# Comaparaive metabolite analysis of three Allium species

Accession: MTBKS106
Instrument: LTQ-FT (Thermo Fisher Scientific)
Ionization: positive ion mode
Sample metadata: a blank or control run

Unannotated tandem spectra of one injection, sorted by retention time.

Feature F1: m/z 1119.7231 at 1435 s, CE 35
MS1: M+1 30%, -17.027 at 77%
strong (>30%): 987.9922

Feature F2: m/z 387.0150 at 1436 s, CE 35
strong (>30%): 350.0181 351.0206 353.0088 354.0268 355.0047 355.9425 367.8434 368.8609 370.8129 371.8961
medium (5-30%): 338.0619 339.0347 340.0434
weak (<5%): 372.7882

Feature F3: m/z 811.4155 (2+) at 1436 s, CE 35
strong (>30%): 680.0886 736.2828 737.0338 788.1281 1164.5605
medium (5-30%): 666.0754 680.9852 722.6675 728.0386 793.5728 801.6660 1065.4501 1165.5691 1221.6604

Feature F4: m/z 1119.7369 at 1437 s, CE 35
strong (>30%): 744.4608 1089.0117
medium (5-30%): 821.2252 1041.3955

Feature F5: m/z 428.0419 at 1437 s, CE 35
strong (>30%): 411.9944 413.0072
medium (5-30%): 387.0631 409.9225 411.2578
weak (<5%): 203.0460 278.0952 368.3319 381.8954 383.0514 386.3934 397.1725 398.3452 409.2513

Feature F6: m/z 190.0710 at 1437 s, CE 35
strong (>30%): 149.1023 169.0979
medium (5-30%): 145.0321 174.9934 177.9516 181.0461
weak (<5%): 134.0771 160.0913 162.1830 162.9337 172.0815 173.1590 177.1461 184.9911

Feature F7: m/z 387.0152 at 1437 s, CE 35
strong (>30%): 351.0138 354.0434 355.9279 368.8768 370.8881 371.9200
medium (5-30%): 338.2380 338.9917 339.9503 349.9836 353.0312 355.0008 368.0423
weak (<5%): 373.7739

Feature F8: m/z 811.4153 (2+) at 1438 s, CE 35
strong (>30%): 680.0944 736.5616
medium (5-30%): 666.0643 681.0016 722.6696 737.5821 788.1326 789.1882 793.6989 801.7969 1065.5176 1164.5531 1165.5774 1221.5859

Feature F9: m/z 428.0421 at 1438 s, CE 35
strong (>30%): 412.0415 413.0233
medium (5-30%): 279.2332 368.0977 397.1047 409.1779 410.0993 411.1519
weak (<5%): 263.1203 278.2709 386.9962 396.1583 400.0482 418.1384

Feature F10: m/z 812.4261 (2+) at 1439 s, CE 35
strong (>30%): 680.8852 736.7757 737.3834
medium (5-30%): 667.0078 680.2689 681.5783 722.9551 723.6317 738.0486 788.8571 794.4737 802.6507 1165.4971 1166.5658

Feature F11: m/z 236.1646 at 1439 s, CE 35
strong (>30%): 86.0778 166.0843
weak (<5%): 221.2569

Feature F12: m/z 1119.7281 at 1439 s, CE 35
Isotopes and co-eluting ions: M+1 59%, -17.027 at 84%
strong (>30%): 546.0820 731.7550

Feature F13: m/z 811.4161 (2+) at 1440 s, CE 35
strong (>30%): 680.0399 736.5753
medium (5-30%): 666.0193 681.0446 722.3683 723.1236 737.4230 787.7757 788.5661 793.1882 1065.5828 1164.5441 1165.5925 1221.4543

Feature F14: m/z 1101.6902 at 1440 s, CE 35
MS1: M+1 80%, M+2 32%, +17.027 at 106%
strong (>30%): 665.3022 666.2869 1044.5085 1084.6680
medium (5-30%): 339.2185 485.4385 486.3508 608.3478 647.2982 648.3658 892.4314 893.3790 971.5704 989.3267

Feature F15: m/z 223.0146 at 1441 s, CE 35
strong (>30%): 207.0979
medium (5-30%): 209.0923
weak (<5%): 152.0685

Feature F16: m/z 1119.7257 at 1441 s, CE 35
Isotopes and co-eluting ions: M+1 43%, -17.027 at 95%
strong (>30%): 1019.5110 1040.7329 1082.3268 1104.1907
medium (5-30%): 972.5583 1039.3137 1074.4448

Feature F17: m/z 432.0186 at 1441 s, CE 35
strong (>30%): 399.0209 400.1039 413.1385 415.0847 415.9975
medium (5-30%): 414.1043
weak (<5%): 385.2101 386.0166 416.9904 423.0566

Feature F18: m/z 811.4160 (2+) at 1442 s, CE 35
strong (>30%): 680.1213 736.5712
medium (5-30%): 666.1055 681.0357 722.6226 737.5003 788.1269 793.6868 801.7713 1065.5142 1164.5809 1165.5521 1221.6143
weak (<5%): 1222.6608

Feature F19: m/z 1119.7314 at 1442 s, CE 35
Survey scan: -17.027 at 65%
strong (>30%): 970.8093 1092.1660 1105.8650
medium (5-30%): 1073.5474 1097.8518

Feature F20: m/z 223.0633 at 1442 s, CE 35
strong (>30%): 207.0631
medium (5-30%): 208.9480

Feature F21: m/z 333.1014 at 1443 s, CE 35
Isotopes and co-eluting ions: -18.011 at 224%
strong (>30%): 287.1318 303.9240 306.0418 307.9842 315.1874 318.0154
medium (5-30%): 223.0565 249.9859 289.0948 291.9849 304.9717 317.3169 324.2832 325.9778

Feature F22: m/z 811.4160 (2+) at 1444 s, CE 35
strong (>30%): 680.4940 736.6298
medium (5-30%): 665.9709 679.7850 722.7051 737.5703 788.1440 789.0075 793.2717 801.6461 1065.4962 1164.5354 1165.5344 1221.6078

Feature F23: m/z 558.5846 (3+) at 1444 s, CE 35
strong (>30%): 462.4809 471.6713
medium (5-30%): 456.5219 461.8794 465.7235 472.3430 503.2720 509.0858 543.9493 546.5328 547.1620 706.7347
weak (<5%): 496.9741 697.9980

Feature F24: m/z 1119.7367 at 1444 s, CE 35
strong (>30%): 918.6514 1087.4041
medium (5-30%): 676.1389

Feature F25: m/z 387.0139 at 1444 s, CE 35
strong (>30%): 350.0187 351.0039 352.9748 354.0529 355.0007 355.9298 367.7665 368.7915 371.0584 371.9184
medium (5-30%): 337.9943 338.9771 339.9236 370.1165

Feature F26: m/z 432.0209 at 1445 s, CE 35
strong (>30%): 399.0205 400.0954 413.1335 414.2975 415.0544 416.0089
medium (5-30%): 396.2397
weak (<5%): 284.1188 358.1894 385.3654 418.3159 423.4196

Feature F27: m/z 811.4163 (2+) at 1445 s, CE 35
strong (>30%): 680.0878 736.3283 737.0152
medium (5-30%): 666.0358 681.0029 722.6372 788.1170 793.6284 801.6763 994.4378 1065.4528 1164.5432 1165.5565 1221.5684

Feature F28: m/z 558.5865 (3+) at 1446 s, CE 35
strong (>30%): 462.5659 471.6994
medium (5-30%): 456.3613 461.9017 465.7684 497.9203 503.3215 509.4619 543.9106 546.7341 547.4605
weak (<5%): 497.0452 583.3434 698.3058

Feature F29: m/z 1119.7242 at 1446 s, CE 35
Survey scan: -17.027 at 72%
strong (>30%): 928.1550 1092.2380 1101.5601

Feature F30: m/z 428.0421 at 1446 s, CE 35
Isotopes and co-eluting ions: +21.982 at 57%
strong (>30%): 411.8964 413.0464
medium (5-30%): 278.1932 396.2856 410.0883
weak (<5%): 204.1015 269.1806 284.1666 314.9649 367.9720 381.8365 385.1805 397.1766 408.8542

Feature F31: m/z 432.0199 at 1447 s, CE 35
strong (>30%): 399.1152 400.0759 413.0690 414.1895 415.0290 415.9690
weak (<5%): 293.9116 361.0588 385.3643 386.1797 390.6914 396.2724 411.3985

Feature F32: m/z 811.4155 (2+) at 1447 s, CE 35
strong (>30%): 680.0731 736.6032
medium (5-30%): 665.8986 666.6982 681.0276 722.3456 723.1499 737.6150 788.1650 793.2116 1065.5052 1164.5330 1165.5365 1221.5754

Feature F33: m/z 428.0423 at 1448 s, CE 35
strong (>30%): 412.0180 412.9778
medium (5-30%): 268.9386 279.2122 352.1722 395.9675 397.1125 409.1712 410.1294 411.3813
weak (<5%): 341.8299 353.9045 368.1301 375.9095

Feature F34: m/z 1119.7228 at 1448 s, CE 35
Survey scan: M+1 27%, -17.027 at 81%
strong (>30%): 968.3287 1082.1907 1090.4038
medium (5-30%): 865.2041 1074.1562

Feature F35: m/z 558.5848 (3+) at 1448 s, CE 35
strong (>30%): 462.3463 471.7309
medium (5-30%): 456.6603 465.7394 471.0624 497.9796 503.3089 509.5799 543.9755 546.6902 547.3589 707.0721
weak (<5%): 463.0606 543.2760

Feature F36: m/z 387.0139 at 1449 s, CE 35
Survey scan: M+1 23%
strong (>30%): 351.0297 353.0854 354.0280 355.9422 368.8025 370.9974 371.9675
medium (5-30%): 338.9886 339.9840 350.0211 355.0570 367.7296
weak (<5%): 337.9725 370.0461

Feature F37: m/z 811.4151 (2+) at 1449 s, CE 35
strong (>30%): 679.8317 680.5226 736.2971 737.0595
medium (5-30%): 666.0681 722.5905 788.1662 793.2172 794.0580 1065.5254 1164.5657 1165.5286 1221.6335 1222.7379

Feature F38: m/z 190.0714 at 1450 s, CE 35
strong (>30%): 144.9761 149.1712 169.0363 174.9471 177.9350
medium (5-30%): 160.9981 171.9526
weak (<5%): 95.0541 104.9933 134.1054 160.1098 162.1874 162.9425 172.7979

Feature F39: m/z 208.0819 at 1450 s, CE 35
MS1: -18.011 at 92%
strong (>30%): 192.0684
medium (5-30%): 138.1151 151.1705 191.1564 193.1652 194.1039
weak (<5%): 133.1074 149.0727 152.1771 167.0222 179.7968 187.1134 190.1541 195.8528

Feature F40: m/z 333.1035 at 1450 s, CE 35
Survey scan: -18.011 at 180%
strong (>30%): 287.0266 303.9692 307.9061 318.0544
medium (5-30%): 223.1381 250.1115 297.0519 305.0296 305.8700 306.9329 314.2057 315.2492 325.3123 325.9940

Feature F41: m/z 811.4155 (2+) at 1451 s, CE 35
strong (>30%): 680.1113 736.5983
medium (5-30%): 665.7841 666.6594 681.1009 722.6589 737.4462 788.1304 801.7997 1065.5358 1164.5339 1165.5681 1221.6023 1222.5581

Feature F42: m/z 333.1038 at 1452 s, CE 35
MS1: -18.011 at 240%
strong (>30%): 287.0784 304.9890 305.9572 308.0327 315.2126 317.9922
medium (5-30%): 223.0985 250.1370 270.0839 275.0626 314.3914 317.0385 326.0272 329.8958

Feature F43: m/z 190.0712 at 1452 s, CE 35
strong (>30%): 149.0870 169.1312 174.8881
medium (5-30%): 144.9711 146.1244 165.0780 171.9705 176.0285
weak (<5%): 120.0759 133.9738 160.1128 160.9217 170.0539 179.0533

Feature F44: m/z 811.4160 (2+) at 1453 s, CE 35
strong (>30%): 680.5195 736.5641
medium (5-30%): 665.8129 666.5468 679.8052 722.3226 723.0853 737.4944 788.1476 793.2284 1065.5115 1164.5325 1165.5115 1221.6030

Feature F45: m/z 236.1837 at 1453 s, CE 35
strong (>30%): 86.1100 166.0925
medium (5-30%): 87.1172 151.0655
weak (<5%): 220.9690

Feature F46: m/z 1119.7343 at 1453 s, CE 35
strong (>30%): 649.1168 1025.6162 1084.0458
medium (5-30%): 727.9949 1073.6084

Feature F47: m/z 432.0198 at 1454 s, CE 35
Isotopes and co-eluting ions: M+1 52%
strong (>30%): 399.0601 400.1147 413.1190 414.2801 415.1128 416.0623
weak (<5%): 343.0983 368.2605 385.1311 396.3426 417.0096

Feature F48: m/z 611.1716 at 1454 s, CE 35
strong (>30%): 397.2042 398.2338 448.1602 449.1835
medium (5-30%): 195.0708 196.0495 366.2314 369.1946 399.1547 436.1766 437.2515 450.2799 578.2785 579.3180

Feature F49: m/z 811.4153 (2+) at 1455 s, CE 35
strong (>30%): 736.6038
medium (5-30%): 666.0651 679.7611 680.5078 722.6392 737.5367 787.8104 788.6217 793.2461 801.6639 1065.4417 1164.5466 1165.5703 1221.5352

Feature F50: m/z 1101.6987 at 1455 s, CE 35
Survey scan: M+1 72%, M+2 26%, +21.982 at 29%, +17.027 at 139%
strong (>30%): 665.1992 666.3605 1084.5911
medium (5-30%): 339.1765 391.2879 485.2635 486.3156 608.3098 647.2939 648.3177 891.4431 892.4768 971.3510 1044.3694

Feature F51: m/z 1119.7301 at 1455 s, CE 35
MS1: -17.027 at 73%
strong (>30%): 344.2472 878.0664 1090.2268

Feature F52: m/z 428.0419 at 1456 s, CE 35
strong (>30%): 411.8824 412.9708
medium (5-30%): 396.0147 396.9547 410.0581
weak (<5%): 297.0929 314.8456 343.2164 354.3789 368.2068 381.1430 383.9228 386.8152 409.1403

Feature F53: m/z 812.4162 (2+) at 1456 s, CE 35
strong (>30%): 680.9855 736.6791 737.3730
medium (5-30%): 666.7563 680.1845 722.8876 723.6528 738.0655 788.8560 789.6539 794.2137 802.7365 1165.5203 1166.5334

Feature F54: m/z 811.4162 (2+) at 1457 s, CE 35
strong (>30%): 680.0781 736.6037
medium (5-30%): 665.8632 666.6843 681.0383 722.6439 737.5138 788.1148 793.2318 801.7591 1065.4104 1164.5669 1165.5509 1221.6033

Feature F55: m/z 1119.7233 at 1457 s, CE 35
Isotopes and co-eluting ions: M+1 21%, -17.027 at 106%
strong (>30%): 798.5776 1089.8223

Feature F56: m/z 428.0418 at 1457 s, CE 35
strong (>30%): 412.0696 413.0457
medium (5-30%): 382.0095 383.1039 386.8833 396.0820 397.0704 409.3604 410.1740 411.2234 413.7540
weak (<5%): 278.2901 283.7062 402.9921

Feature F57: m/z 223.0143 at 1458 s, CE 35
strong (>30%): 207.0389
medium (5-30%): 209.0213
weak (<5%): 152.0245

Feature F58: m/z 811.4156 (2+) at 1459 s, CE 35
strong (>30%): 680.1081 736.6212
medium (5-30%): 666.1435 680.9749 722.7628 737.5740 787.8259 788.5394 793.0937 1065.4285 1164.5261 1165.5669 1221.4900
weak (<5%): 801.6960

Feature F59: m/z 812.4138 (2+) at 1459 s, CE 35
strong (>30%): 680.7929 736.8741 737.5972
medium (5-30%): 667.0262 680.0131 681.4847 723.3000 788.8430 789.5305 794.2519 802.6696 1164.5748 1165.5852 1166.6198

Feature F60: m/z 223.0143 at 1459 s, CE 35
strong (>30%): 207.0204
medium (5-30%): 209.0252

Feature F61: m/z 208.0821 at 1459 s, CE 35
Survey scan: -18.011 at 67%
strong (>30%): 192.0265
medium (5-30%): 133.1505 138.0213 151.1887 180.1221 192.9827 194.0567
weak (<5%): 145.1262 149.1107 166.9292 190.2277

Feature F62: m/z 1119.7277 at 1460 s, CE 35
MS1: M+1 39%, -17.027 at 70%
strong (>30%): 591.3975 657.0347 960.1296
medium (5-30%): 968.0524 1033.8193 1064.7092

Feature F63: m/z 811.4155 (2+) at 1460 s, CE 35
strong (>30%): 680.0786 736.6179
medium (5-30%): 665.7546 666.5553 680.9859 722.6479 727.9036 737.5130 788.1332 801.6382 1065.4594 1164.4775 1165.5613 1221.5814

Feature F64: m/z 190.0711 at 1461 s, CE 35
strong (>30%): 144.9620 149.0915 168.9851 171.8971 174.9582 177.9774
medium (5-30%): 129.0844 134.0518 145.9522 155.1313 163.1345 179.8654 181.0525 182.1822

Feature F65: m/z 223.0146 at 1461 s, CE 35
strong (>30%): 207.0647
medium (5-30%): 208.9748

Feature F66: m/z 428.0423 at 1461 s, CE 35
strong (>30%): 412.0896 413.0785
medium (5-30%): 278.0818 315.0544 383.0067 386.7471 397.2509 409.9580 411.3408 418.8589
weak (<5%): 203.0547 279.2264 367.8992 406.6992

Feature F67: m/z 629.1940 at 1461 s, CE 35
strong (>30%): 266.9505 355.0765 356.0964 371.0922 372.0989 446.0380 543.5751 549.0456 573.6197 579.4376 582.7974 587.7251 610.3563 613.9948

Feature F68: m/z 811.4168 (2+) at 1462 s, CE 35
strong (>30%): 680.0947 736.5999
medium (5-30%): 666.0640 680.9148 722.6197 737.5377 788.1046 793.5972 802.0051 1065.5186 1164.5745 1165.5380 1221.5359
weak (<5%): 1222.5923

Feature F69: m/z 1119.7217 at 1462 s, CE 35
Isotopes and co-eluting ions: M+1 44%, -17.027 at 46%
strong (>30%): 799.4152 1024.4270 1115.4386

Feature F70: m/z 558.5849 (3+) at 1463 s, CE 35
strong (>30%): 462.1569 471.7049
medium (5-30%): 456.4928 462.7673 465.7913 503.4951 509.3432 537.6840 543.4700 544.0999 546.2928 547.0822
weak (<5%): 583.3101 707.5609

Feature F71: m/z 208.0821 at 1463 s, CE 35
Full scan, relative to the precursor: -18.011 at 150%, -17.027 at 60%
strong (>30%): 191.9586
medium (5-30%): 138.1029 151.1030 152.0460 179.9381 190.1421 192.9347 193.9243 198.9072
weak (<5%): 134.1151 149.1663 167.0052

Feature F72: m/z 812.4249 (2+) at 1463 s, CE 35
strong (>30%): 680.7162 736.7491 737.4996
medium (5-30%): 667.0013 679.8562 681.5278 723.6301 738.4651 788.8535 789.4776 794.1618 1165.5625 1166.5023 1223.5254

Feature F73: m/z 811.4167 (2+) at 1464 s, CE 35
strong (>30%): 680.0689 736.6063
medium (5-30%): 666.0881 681.0165 722.6317 727.7715 737.6151 788.1417 793.2831 1065.4558 1164.5667 1165.5693 1221.6074
weak (<5%): 801.8496

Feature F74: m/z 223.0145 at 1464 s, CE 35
strong (>30%): 207.0682
medium (5-30%): 209.0712

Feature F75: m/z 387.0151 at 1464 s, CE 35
strong (>30%): 350.9882 353.0791 354.0574 355.9664 367.9840 368.8866 370.9051 371.9426
medium (5-30%): 338.9995 340.0371 350.0070 355.0030
weak (<5%): 338.0059 356.7481

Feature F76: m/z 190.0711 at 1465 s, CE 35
strong (>30%): 149.0845 169.1251 174.9990 177.8592
medium (5-30%): 134.0445 146.0796 147.1667 161.8208 164.9743 167.1435 171.8957 182.1415
weak (<5%): 163.1614 173.9857

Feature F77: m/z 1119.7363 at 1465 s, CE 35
strong (>30%): 1055.0642
medium (5-30%): 445.0723 1016.6750

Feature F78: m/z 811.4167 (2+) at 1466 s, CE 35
strong (>30%): 680.1038 736.5832
medium (5-30%): 665.8011 666.4990 681.0885 722.3763 723.1442 737.5856 788.1175 793.2405 801.8885 1065.4802 1164.5901 1165.5144

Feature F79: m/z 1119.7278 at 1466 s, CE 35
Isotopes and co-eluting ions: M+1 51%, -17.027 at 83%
strong (>30%): 1033.4763

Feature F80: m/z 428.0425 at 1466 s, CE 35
strong (>30%): 411.9946 413.0851
medium (5-30%): 185.0703 278.1102 279.2172 335.2664 367.3494 386.7630 396.2211 397.1991 398.1437 409.2318 410.0496 411.0659

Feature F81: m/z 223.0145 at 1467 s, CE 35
strong (>30%): 207.0123
medium (5-30%): 208.9664

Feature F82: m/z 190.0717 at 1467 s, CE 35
strong (>30%): 144.9926 149.0727 169.0204 175.1180
medium (5-30%): 120.0157 148.0630 164.0216 165.0366 169.9111 170.8425 177.8551 179.1471 180.7934
weak (<5%): 145.9812

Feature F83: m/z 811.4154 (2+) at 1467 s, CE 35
strong (>30%): 736.6024
medium (5-30%): 666.1324 679.7414 680.5322 722.6277 737.4918 788.1808 793.6172 801.6945 1065.5059 1066.6421 1164.5883 1165.5848 1222.5022

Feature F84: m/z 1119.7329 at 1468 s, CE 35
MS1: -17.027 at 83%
strong (>30%): 1006.6721 1103.9686

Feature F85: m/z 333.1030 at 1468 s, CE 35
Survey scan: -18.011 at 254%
strong (>30%): 287.2039 304.0641 307.9482 316.9752 317.9308
medium (5-30%): 222.9473 249.9889 277.0378 305.0931 306.0624 306.9003 315.2474 321.8338 324.7989

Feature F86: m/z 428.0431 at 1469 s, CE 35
strong (>30%): 412.0233 413.0420
medium (5-30%): 278.1977 314.9175 370.8377 386.8885 396.2684 397.0624 410.0420 411.0832
weak (<5%): 279.1398 368.9991 382.8796 419.4047

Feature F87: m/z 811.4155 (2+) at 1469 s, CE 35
strong (>30%): 680.6544 736.6085
medium (5-30%): 665.9128 666.5455 679.8375 722.7377 737.5829 788.1544 793.9835 801.6043 1065.5344 1164.6129 1165.7164 1221.6062

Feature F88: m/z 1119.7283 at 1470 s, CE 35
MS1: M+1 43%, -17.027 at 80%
strong (>30%): 690.5061 1074.0519
medium (5-30%): 987.2200

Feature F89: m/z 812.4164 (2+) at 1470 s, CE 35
strong (>30%): 680.7697 737.1786 737.9344
medium (5-30%): 667.0764 680.0208 681.5231 723.2223 724.0095 788.8982 789.5302 794.2200 802.7269 1165.5039 1166.5394

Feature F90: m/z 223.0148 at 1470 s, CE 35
strong (>30%): 207.0504
medium (5-30%): 209.0522

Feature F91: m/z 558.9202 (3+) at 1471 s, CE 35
strong (>30%): 462.3792 471.4595 472.0873
medium (5-30%): 456.4660 463.1503 465.6850 503.1401 503.7881 509.5419 543.8306 546.7874 547.4722 692.8136 706.7267
